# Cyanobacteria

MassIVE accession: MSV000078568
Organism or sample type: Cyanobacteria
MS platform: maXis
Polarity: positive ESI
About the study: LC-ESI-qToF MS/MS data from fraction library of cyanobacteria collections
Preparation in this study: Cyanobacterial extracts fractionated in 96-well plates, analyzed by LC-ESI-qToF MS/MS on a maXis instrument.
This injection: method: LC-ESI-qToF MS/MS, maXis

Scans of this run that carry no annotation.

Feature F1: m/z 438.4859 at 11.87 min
m/z:207.094 rel:375, m/z:233.018 rel:367, m/z:294.223 rel:300, m/z:294.760 rel:383, m/z:303.732 rel:450, m/z:321.191 rel:333, m/z:354.970 rel:367, m/z:371.162 rel:1000, m/z:436.412 rel:417

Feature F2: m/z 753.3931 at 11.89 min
m/z:226.955 rel:101, m/z:287.160 rel:73, m/z:430.916 rel:73, m/z:614.100 rel:87, m/z:685.441 rel:1000, m/z:686.444 rel:564, m/z:687.446 rel:165, m/z:694.355 rel:71, m/z:709.383 rel:523, m/z:709.484 rel:89, m/z:710.385 rel:211, m/z:711.386 rel:279, m/z:712.385 rel:85, m/z:751.549 rel:80

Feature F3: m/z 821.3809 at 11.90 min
m/z:159.092 rel:105, m/z:161.110 rel:165, m/z:209.090 rel:105, m/z:226.954 rel:439, m/z:362.927 rel:114, m/z:415.272 rel:135, m/z:496.970 rel:108, m/z:626.916 rel:127, m/z:643.879 rel:114, m/z:685.436 rel:1000, m/z:686.446 rel:243, m/z:686.761 rel:110, m/z:687.441 rel:236, m/z:688.473 rel:105

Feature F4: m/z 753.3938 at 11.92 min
m/z:158.966 rel:100, m/z:185.110 rel:62, m/z:226.955 rel:226, m/z:329.247 rel:57, m/z:350.296 rel:60, m/z:685.437 rel:1000, m/z:686.435 rel:340, m/z:687.447 rel:145, m/z:709.385 rel:323, m/z:710.394 rel:194, m/z:711.378 rel:298, m/z:712.388 rel:118, m/z:713.379 rel:64, m/z:751.503 rel:75

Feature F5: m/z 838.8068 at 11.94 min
m/z:158.966 rel:290, m/z:175.123 rel:132, m/z:183.127 rel:98, m/z:226.951 rel:1000, m/z:363.936 rel:98, m/z:430.913 rel:204, m/z:432.935 rel:96, m/z:498.902 rel:223, m/z:510.350 rel:91, m/z:566.888 rel:409, m/z:634.881 rel:94, m/z:634.921 rel:137, m/z:702.865 rel:238, m/z:703.866 rel:106

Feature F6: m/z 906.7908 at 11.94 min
m/z:158.962 rel:223, m/z:226.952 rel:1000, m/z:362.926 rel:127, m/z:395.899 rel:76, m/z:430.913 rel:89, m/z:498.895 rel:117, m/z:566.893 rel:183, m/z:634.875 rel:154, m/z:685.425 rel:119, m/z:702.866 rel:196, m/z:770.845 rel:287, m/z:771.872 rel:79, m/z:838.850 rel:92, m/z:839.824 rel:108

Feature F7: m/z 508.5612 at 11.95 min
m/z:148.129 rel:455, m/z:226.950 rel:574, m/z:229.154 rel:445, m/z:306.893 rel:762, m/z:371.171 rel:396, m/z:374.922 rel:435, m/z:414.865 rel:515, m/z:431.404 rel:416, m/z:439.143 rel:416, m/z:455.970 rel:455, m/z:467.315 rel:416, m/z:474.310 rel:426, m/z:505.527 rel:1000, m/z:506.473 rel:633

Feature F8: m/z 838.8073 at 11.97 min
m/z:158.966 rel:402, m/z:226.952 rel:1000, m/z:227.949 rel:121, m/z:242.932 rel:109, m/z:362.926 rel:262, m/z:430.917 rel:321, m/z:498.904 rel:176, m/z:566.891 rel:577, m/z:567.889 rel:121, m/z:634.874 rel:150, m/z:685.431 rel:133, m/z:702.870 rel:439, m/z:703.864 rel:107, m/z:835.613 rel:90

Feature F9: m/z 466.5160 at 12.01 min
m/z:158.965 rel:774, m/z:226.276 rel:423, m/z:226.952 rel:1000, m/z:228.958 rel:639, m/z:243.282 rel:459, m/z:283.179 rel:468, m/z:284.913 rel:387, m/z:331.282 rel:423, m/z:362.927 rel:856, m/z:410.328 rel:414, m/z:423.327 rel:387, m/z:430.929 rel:450, m/z:463.276 rel:540, m/z:464.524 rel:531

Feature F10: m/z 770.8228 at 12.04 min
m/z:108.085 rel:109, m/z:158.964 rel:451, m/z:226.952 rel:1000, m/z:227.952 rel:84, m/z:294.938 rel:130, m/z:362.932 rel:182, m/z:370.259 rel:86, m/z:403.280 rel:86, m/z:430.915 rel:373, m/z:452.373 rel:120, m/z:498.903 rel:645, m/z:566.884 rel:437, m/z:634.877 rel:229, m/z:770.832 rel:120

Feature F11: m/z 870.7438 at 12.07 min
m/z:158.964 rel:148, m/z:203.120 rel:91, m/z:209.127 rel:93, m/z:226.953 rel:1000, m/z:265.962 rel:98, m/z:293.084 rel:104, m/z:352.899 rel:91, m/z:362.926 rel:104, m/z:430.920 rel:186, m/z:498.908 rel:177, m/z:507.710 rel:96, m/z:544.885 rel:91, m/z:566.887 rel:280, m/z:634.876 rel:123

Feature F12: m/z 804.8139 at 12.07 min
m/z:66.958 rel:104, m/z:100.119 rel:98, m/z:146.118 rel:1000, m/z:201.919 rel:104, m/z:226.953 rel:646, m/z:227.953 rel:126, m/z:294.942 rel:140, m/z:362.925 rel:338, m/z:430.918 rel:360, m/z:498.899 rel:194, m/z:634.881 rel:151, m/z:647.546 rel:106, m/z:764.273 rel:104, m/z:770.854 rel:108

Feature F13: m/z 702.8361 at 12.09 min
m/z:158.964 rel:328, m/z:226.952 rel:1000, m/z:227.956 rel:119, m/z:294.940 rel:85, m/z:362.927 rel:271, m/z:430.916 rel:891, m/z:432.911 rel:93, m/z:479.414 rel:88, m/z:495.269 rel:96, m/z:498.906 rel:280, m/z:566.889 rel:275, m/z:634.884 rel:149, m/z:699.480 rel:90, m/z:700.498 rel:112

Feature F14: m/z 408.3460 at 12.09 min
m/z:181.893 rel:206, m/z:184.898 rel:248, m/z:226.948 rel:193, m/z:237.263 rel:271, m/z:240.243 rel:183, m/z:243.944 rel:229, m/z:249.955 rel:160, m/z:267.204 rel:160, m/z:322.256 rel:1000, m/z:323.260 rel:248, m/z:371.159 rel:216, m/z:390.245 rel:220, m/z:406.227 rel:211, m/z:406.332 rel:179

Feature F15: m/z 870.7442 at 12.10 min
m/z:158.963 rel:143, m/z:176.162 rel:76, m/z:226.952 rel:1000, m/z:281.120 rel:82, m/z:294.938 rel:111, m/z:362.928 rel:150, m/z:430.917 rel:266, m/z:566.891 rel:163, m/z:567.908 rel:98, m/z:634.869 rel:72, m/z:702.860 rel:107, m/z:867.556 rel:78, m/z:867.613 rel:91, m/z:867.815 rel:70

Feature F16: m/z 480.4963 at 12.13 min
m/z:159.095 rel:357, m/z:226.929 rel:357, m/z:228.231 rel:706, m/z:256.267 rel:1000, m/z:256.297 rel:455, m/z:305.002 rel:375, m/z:326.186 rel:375, m/z:326.337 rel:357, m/z:385.242 rel:464, m/z:412.879 rel:473, m/z:413.361 rel:366, m/z:478.232 rel:464, m/z:478.539 rel:929, m/z:478.584 rel:607

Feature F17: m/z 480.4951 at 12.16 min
m/z:102.089 rel:273, m/z:228.233 rel:273, m/z:229.228 rel:278, m/z:245.947 rel:290, m/z:256.263 rel:1000, m/z:260.040 rel:261, m/z:274.140 rel:290, m/z:391.177 rel:295, m/z:393.302 rel:341, m/z:441.324 rel:267, m/z:459.406 rel:250, m/z:477.519 rel:284, m/z:478.490 rel:369, m/z:478.711 rel:250

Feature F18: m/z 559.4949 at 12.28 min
m/z:158.959 rel:580, m/z:197.070 rel:768, m/z:297.273 rel:696, m/z:329.332 rel:623, m/z:330.830 rel:580, m/z:356.058 rel:609, m/z:357.140 rel:652, m/z:357.178 rel:594, m/z:362.937 rel:1000, m/z:439.252 rel:580, m/z:459.396 rel:638, m/z:489.819 rel:667, m/z:556.834 rel:928, m/z:557.414 rel:667

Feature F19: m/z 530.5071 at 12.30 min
m/z:158.965 rel:452, m/z:226.952 rel:1000, m/z:227.961 rel:259, m/z:288.197 rel:101, m/z:289.229 rel:95, m/z:309.138 rel:91, m/z:309.327 rel:87, m/z:352.364 rel:97, m/z:362.930 rel:286, m/z:395.815 rel:91, m/z:433.347 rel:114, m/z:490.404 rel:95, m/z:528.541 rel:110, m/z:528.584 rel:95

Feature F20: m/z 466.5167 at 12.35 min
m/z:158.965 rel:882, m/z:187.088 rel:600, m/z:214.226 rel:553, m/z:225.062 rel:541, m/z:242.245 rel:517, m/z:242.283 rel:1000, m/z:265.961 rel:541, m/z:298.313 rel:517, m/z:327.877 rel:482, m/z:362.910 rel:517, m/z:389.842 rel:553, m/z:429.322 rel:482, m/z:450.789 rel:541, m/z:464.036 rel:470

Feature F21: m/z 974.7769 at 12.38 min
m/z:226.950 rel:1000, m/z:294.942 rel:157, m/z:362.927 rel:412, m/z:378.834 rel:78, m/z:390.722 rel:92, m/z:430.912 rel:280, m/z:467.528 rel:117, m/z:468.541 rel:81, m/z:498.902 rel:83, m/z:634.875 rel:79, m/z:702.859 rel:277, m/z:770.850 rel:140, m/z:838.838 rel:146, m/z:906.820 rel:88

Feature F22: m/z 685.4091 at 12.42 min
m/z:159.969 rel:557, m/z:177.068 rel:492, m/z:226.953 rel:1000, m/z:252.899 rel:377, m/z:277.138 rel:377, m/z:430.917 rel:459, m/z:431.080 rel:377, m/z:522.588 rel:393, m/z:527.344 rel:426, m/z:582.752 rel:418, m/z:682.712 rel:533, m/z:683.449 rel:492, m/z:683.536 rel:418, m/z:683.621 rel:500

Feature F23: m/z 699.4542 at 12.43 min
m/z:158.963 rel:1000, m/z:226.950 rel:746, m/z:294.930 rel:143, m/z:313.301 rel:123, m/z:339.183 rel:123, m/z:362.923 rel:539, m/z:430.911 rel:739, m/z:473.313 rel:120, m/z:498.897 rel:364, m/z:516.857 rel:116, m/z:566.885 rel:461, m/z:606.396 rel:116, m/z:613.453 rel:311, m/z:697.513 rel:123

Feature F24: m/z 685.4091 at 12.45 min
m/z:146.128 rel:578, m/z:158.982 rel:522, m/z:175.072 rel:522, m/z:219.183 rel:489, m/z:226.954 rel:1000, m/z:234.158 rel:489, m/z:243.937 rel:578, m/z:362.938 rel:500, m/z:420.882 rel:511, m/z:430.919 rel:567, m/z:472.907 rel:622, m/z:494.570 rel:533, m/z:552.938 rel:611, m/z:683.434 rel:689

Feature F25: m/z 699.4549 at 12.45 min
m/z:72.894 rel:93, m/z:158.965 rel:289, m/z:226.953 rel:1000, m/z:227.959 rel:154, m/z:294.937 rel:170, m/z:362.927 rel:291, m/z:430.916 rel:915, m/z:431.920 rel:95, m/z:498.902 rel:219, m/z:566.889 rel:247, m/z:613.443 rel:216, m/z:614.450 rel:123, m/z:626.285 rel:98, m/z:696.656 rel:134

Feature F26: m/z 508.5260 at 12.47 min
m/z:117.118 rel:471, m/z:226.952 rel:740, m/z:256.264 rel:1000, m/z:256.310 rel:423, m/z:258.275 rel:398, m/z:273.233 rel:463, m/z:284.297 rel:926, m/z:285.306 rel:496, m/z:371.161 rel:439, m/z:415.765 rel:398, m/z:464.532 rel:415, m/z:505.976 rel:423, m/z:506.510 rel:504, m/z:506.549 rel:593

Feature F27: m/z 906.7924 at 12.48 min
m/z:226.952 rel:1000, m/z:227.956 rel:115, m/z:294.944 rel:190, m/z:362.931 rel:342, m/z:404.051 rel:104, m/z:430.910 rel:268, m/z:498.900 rel:263, m/z:566.888 rel:186, m/z:614.231 rel:102, m/z:634.879 rel:231, m/z:636.886 rel:106, m/z:702.870 rel:234, m/z:770.860 rel:403, m/z:838.834 rel:161

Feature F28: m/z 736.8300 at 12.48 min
m/z:153.051 rel:106, m/z:158.965 rel:325, m/z:226.951 rel:1000, m/z:296.940 rel:102, m/z:362.924 rel:135, m/z:378.929 rel:106, m/z:430.912 rel:460, m/z:474.373 rel:129, m/z:498.894 rel:235, m/z:566.896 rel:188, m/z:624.549 rel:102, m/z:670.478 rel:112, m/z:708.967 rel:117, m/z:734.593 rel:269

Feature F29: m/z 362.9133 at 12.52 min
m/z:123.098 rel:33, m/z:158.958 rel:708, m/z:159.011 rel:34, m/z:216.186 rel:37, m/z:224.964 rel:43, m/z:226.825 rel:37, m/z:226.944 rel:1000, m/z:228.949 rel:34, m/z:251.029 rel:35, m/z:294.140 rel:34, m/z:295.141 rel:38, m/z:307.349 rel:42, m/z:360.225 rel:47, m/z:361.128 rel:38
